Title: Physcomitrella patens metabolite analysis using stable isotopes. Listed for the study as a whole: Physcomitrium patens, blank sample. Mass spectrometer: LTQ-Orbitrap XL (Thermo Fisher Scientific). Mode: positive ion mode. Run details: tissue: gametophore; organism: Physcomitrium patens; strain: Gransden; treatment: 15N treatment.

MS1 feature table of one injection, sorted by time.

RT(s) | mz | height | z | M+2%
1289 | 133.099 | 1.9e5 | - | -
1289 | 287.256 | 1.6e5 | - | -
1289 | 188.656 | 1.6e5 | - | -
1289 | 472.685 | 1.5e5 | - | -
1289 | 188.659 | 1.5e5 | - | -
1289 | 131.083 | 1.5e5 | - | -
1289 | 578.064 | 1.4e5 | - | -
1289 | 197.565 | 1.4e5 | - | -
1290 | 391.160 | 9.2e5 | 1 | -
1290 | 373.149 | 2.7e5 | - | -
1290 | 288.221 | 2.4e5 | - | -
1290 | 289.311 | 1.9e5 | 3 | -
1290 | 289.326 | 1.5e5 | - | -
1290 | 147.138 | 1.5e5 | - | -
1290 | 289.302 | 1.4e5 | - | -
1292 | 287.239 | 5.7e5 | - | -
1292 | 290.237 | 5.2e5 | - | -
1292 | 287.227 | 5.0e5 | - | -
1292 | 287.244 | 2.7e5 | - | -
1292 | 578.081 | 2.1e5 | - | -
1292 | 578.054 | 1.6e5 | - | -
1292 | 578.179 | 1.5e5 | - | -
1292 | 577.982 | 1.5e5 | - | -
1293 | 625.244 | 8.4e5 | 1 | -
1293 | 235.019 | 5.1e5 | - | -
1293 | 639.259 | 2.4e5 | - | -
1293 | 287.221 | 2.4e5 | - | -
1293 | 290.219 | 2.4e5 | - | -
1293 | 289.163 | 2.1e5 | - | -
1293 | 635.271 | 2.0e5 | - | -
1293 | 578.033 | 1.5e5 | - | -
1295 | 621.256 | 5.4e5 | - | -
1295 | 683.325 | 2.6e5 | 1 | -
1295 | 413.134 | 2.1e5 | - | -
1295 | 637.251 | 1.8e5 | 1 | -
1295 | 624.247 | 1.7e5 | - | -
1295 | 371.056 | 1.6e5 | - | -
1295 | 468.161 | 1.5e5 | - | -
1295 | 431.676 | 1.5e5 | - | -
1298 | 549.231 | 1.5e5 | - | -
1298 | 419.170 | 1.4e5 | - | -
1299 | 832.324 | 6.0e5 | 1 | 11
1299 | 352.160 | 4.4e5 | 1 | -
1299 | 473.202 | 4.1e5 | 1 | -
1299 | 207.138 | 4.0e5 | - | -
1299 | 797.286 | 3.9e5 | 1 | -
1299 | 653.238 | 3.5e5 | 1 | -
1299 | 962.423 | 2.8e5 | 1 | -
1299 | 583.187 | 2.6e5 | 1 | -
1299 | 317.123 | 2.1e5 | - | -
1299 | 437.181 | 2.0e5 | - | -
1299 | 145.101 | 1.5e5 | - | -
1299 | 821.253 | 1.5e5 | - | -
1301 | 400.218 | 5.9e5 | - | -
1301 | 221.138 | 5.6e5 | 1 | -
1301 | 531.223 | 4.9e5 | 1 | -
1301 | 609.166 | 2.4e5 | 1 | -
1301 | 175.133 | 2.0e5 | - | -
1301 | 677.229 | 1.9e5 | - | -
1301 | 694.255 | 1.7e5 | - | -
1301 | 401.215 | 1.6e5 | - | -
1302 | 325.092 | 1.0e6 | 1 | -
1302 | 235.073 | 7.8e5 | - | -
1302 | 443.082 | 5.5e5 | 1 | -
1302 | 538.140 | 5.4e5 | 1 | -
1302 | 364.201 | 4.5e5 | - | -
1302 | 249.061 | 4.4e5 | - | -
1302 | 555.135 | 3.6e5 | 1 | -
1302 | 515.124 | 3.6e5 | 1 | -
1302 | 307.081 | 3.4e5 | 1 | -
1302 | 362.207 | 3.1e5 | - | -
1302 | 388.160 | 2.9e5 | 1 | -
1302 | 383.191 | 2.8e5 | - | -
1302 | 381.058 | 2.5e5 | 1 | -
1302 | 357.082 | 2.2e5 | - | -
1302 | 127.039 | 2.0e5 | - | -
1302 | 363.204 | 1.9e5 | - | -
1302 | 537.124 | 1.9e5 | - | -
1302 | 290.087 | 1.8e5 | - | -
1302 | 347.245 | 1.7e5 | - | -
1302 | 252.087 | 1.6e5 | - | -
1302 | 203.070 | 1.4e5 | - | -
1304 | 1027.293 | 1.0e6 | 1 | 16
1304 | 933.251 | 8.1e5 | 1 | 14
1304 | 289.071 | 6.0e5 | 1 | -
1304 | 231.050 | 4.6e5 | 1 | -
1304 | 745.167 | 4.4e5 | 1 | -
1304 | 419.132 | 3.5e5 | 1 | -
1304 | 839.209 | 3.3e5 | 1 | -
1304 | 703.217 | 2.6e5 | 1 | -
1304 | 1369.389 | 2.5e5 | 1 | 26
1304 | 213.039 | 2.3e5 | - | -
1304 | 883.205 | 1.7e5 | 2 | -
1304 | 727.157 | 1.7e5 | - | -
1304 | 667.187 | 1.4e5 | 1 | -
1305 | 743.265 | 6.5e5 | 1 | 9
1305 | 739.277 | 5.1e5 | 1 | 10
1305 | 543.280 | 3.8e5 | 1 | -
1305 | 742.268 | 1.9e5 | - | -
1305 | 738.280 | 1.9e5 | - | -
1305 | 1044.320 | 1.5e5 | 1 | -
1305 | 723.237 | 1.5e5 | 2 | -
1305 | 739.117 | 1.4e5 | 1 | -
1305 | 428.213 | 1.4e5 | - | -
1305 | 712.157 | 1.4e5 | 2 | -
1305 | 541.110 | 1.4e5 | 2 | -
1307 | 276.144 | 7.7e5 | - | -
1307 | 777.261 | 3.7e5 | 2 | -
1307 | 775.267 | 2.4e5 | 2 | -
1307 | 220.082 | 1.8e5 | - | -
1307 | 948.310 | 1.8e5 | 2 | -
1309 | 606.213 | 7.0e5 | 2 | -
1309 | 604.219 | 4.7e5 | 2 | -
1309 | 869.323 | 4.2e5 | 1 | -
1309 | 602.723 | 1.6e5 | 2 | -
1309 | 335.188 | 1.5e5 | - | -
1310 | 431.676 | 8.5e5 | 2 | -
1310 | 432.673 | 6.0e5 | - | -
1310 | 865.335 | 4.0e5 | 1 | 19
1310 | 552.189 | 3.0e5 | 2 | -
1310 | 231.112 | 2.2e5 | - | -
1310 | 868.326 | 2.1e5 | - | -
1310 | 438.048 | 1.8e5 | - | -
1310 | 550.195 | 1.7e5 | - | -
1310 | 862.344 | 1.4e5 | 1 | 81
1312 | 289.141 | 6.2e5 | 1 | -
1312 | 627.259 | 1.6e5 | 1 | -
1312 | 579.301 | 1.5e5 | 1 | -
1312 | 834.264 | 1.4e5 | - | -
1313 | 207.138 | 1.6e5 | - | -
1315 | 381.142 | 6.8e5 | 2 | -
1315 | 378.649 | 2.0e5 | - | -
1315 | 761.276 | 2.0e5 | 1 | -
1316 | 379.148 | 6.0e5 | 2 | -
1316 | 380.643 | 2.7e5 | - | -
1318 | 170.118 | 7.5e5 | 1 | -
1318 | 401.144 | 2.3e5 | - | -
1318 | 233.186 | 2.1e5 | - | -
1318 | 613.244 | 2.0e5 | 1 | -
1318 | 436.181 | 1.8e5 | - | -
1318 | 757.288 | 1.5e5 | - | -
1320 | 653.282 | 1.7e5 | - | -
1322 | 161.117 | 6.4e5 | 1 | -
1322 | 553.190 | 5.4e5 | 1 | -
1322 | 667.261 | 4.0e5 | 1 | -
1322 | 651.188 | 3.7e5 | 1 | -
1322 | 577.266 | 2.6e5 | 1 | -
1322 | 467.285 | 1.5e5 | - | -
1324 | 407.209 | 3.2e5 | 1 | -
1324 | 345.154 | 1.7e5 | - | -
1324 | 667.367 | 1.6e5 | 1 | -
1324 | 457.207 | 1.5e5 | 1 | -
1324 | 404.218 | 1.4e5 | - | -
1325 | 653.238 | 6.0e5 | 1 | -
1325 | 649.251 | 2.6e5 | 1 | -
1325 | 335.183 | 1.7e5 | - | -
1325 | 211.146 | 1.7e5 | - | -
1325 | 757.245 | 1.4e5 | - | -
1327 | 834.360 | 8.0e5 | 1 | 13
1327 | 143.107 | 3.3e5 | 1 | -
1327 | 1033.407 | 3.2e5 | 1 | 17
1327 | 463.090 | 2.7e5 | 1 | -
1327 | 454.228 | 2.4e5 | 1 | -
1327 | 1029.419 | 2.2e5 | 1 | -
1327 | 485.200 | 2.0e5 | - | -
1327 | 313.126 | 1.7e5 | 2 | -
1327 | 657.224 | 1.6e5 | 1 | -
1329 | 463.163 | 4.9e5 | 1 | -
1329 | 355.139 | 3.4e5 | 1 | -
1329 | 1019.428 | 2.9e5 | 1 | 15
1329 | 1015.440 | 2.5e5 | 1 | 16
1329 | 311.131 | 1.5e5 | - | -
1331 | 820.381 | 7.7e5 | 1 | 30
1331 | 364.223 | 6.3e5 | 1 | 75
1331 | 749.276 | 4.9e5 | 1 | 8
1331 | 365.220 | 4.4e5 | - | -
1331 | 745.288 | 4.3e5 | 1 | -
1331 | 748.279 | 1.6e5 | - | -
1331 | 744.291 | 1.5e5 | - | -
1331 | 372.649 | 1.4e5 | - | -
1331 | 975.438 | 1.4e5 | 1 | -
1333 | 654.257 | 3.4e5 | - | -
1333 | 1049.440 | 1.8e5 | 1 | 33
1335 | 355.124 | 9.8e5 | 1 | -
1335 | 456.244 | 9.1e5 | 1 | -
1335 | 429.211 | 6.5e5 | 1 | -
1335 | 337.113 | 4.3e5 | - | -
1335 | 129.127 | 3.6e5 | - | -
1335 | 411.186 | 3.5e5 | - | -
1335 | 805.372 | 2.9e5 | 1 | -
1335 | 449.142 | 2.0e5 | - | -
1335 | 1045.451 | 1.5e5 | 1 | -
1337 | 213.162 | 4.3e5 | - | -
1339 | 449.111 | 4.3e5 | - | -
1339 | 395.181 | 2.1e5 | 1 | -
1339 | 395.170 | 2.1e5 | - | -
1339 | 406.316 | 1.9e5 | - | -
1339 | 302.269 | 1.8e5 | - | -
1339 | 472.224 | 1.8e5 | - | -
1339 | 395.214 | 1.6e5 | 1 | -
